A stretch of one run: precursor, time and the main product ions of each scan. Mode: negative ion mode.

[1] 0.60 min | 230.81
TOP (50-100%): 126.91. HIGH (15-50%): 230.81.

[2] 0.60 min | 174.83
TOP (50-100%): 128.89 172.84 174.84. HIGH (15-50%): 130.89. MID (4-15%): 172.94.

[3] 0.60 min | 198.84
TOP (50-100%): 118.91 139.98.

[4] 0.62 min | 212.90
TOP (50-100%): 170.85.

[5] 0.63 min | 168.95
TOP (50-100%): 168.95.

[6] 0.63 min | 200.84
TOP (50-100%): 118.91 157.04 200.84. HIGH (15-50%): 120.91 154.89 174.99 198.84 201.03.

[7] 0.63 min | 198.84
TOP (50-100%): 118.91.

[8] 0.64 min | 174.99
TOP (50-100%): 132.98.

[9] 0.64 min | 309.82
TOP (50-100%): 126.91.

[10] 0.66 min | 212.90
TOP (50-100%): 170.85. MID (4-15%): 212.90.

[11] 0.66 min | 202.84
TOP (50-100%): 120.91 156.98.

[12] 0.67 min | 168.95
TOP (50-100%): 168.95.

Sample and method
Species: Asparagopsis taxiformis
Mass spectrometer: Bruker timsTOF
Preparation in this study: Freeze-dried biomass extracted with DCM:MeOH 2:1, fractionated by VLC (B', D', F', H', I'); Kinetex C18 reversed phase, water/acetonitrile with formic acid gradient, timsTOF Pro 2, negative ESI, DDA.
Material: gametophyte thalli
Sampling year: 2023
Time: Summer
This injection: fractiontype: D'
Dataset: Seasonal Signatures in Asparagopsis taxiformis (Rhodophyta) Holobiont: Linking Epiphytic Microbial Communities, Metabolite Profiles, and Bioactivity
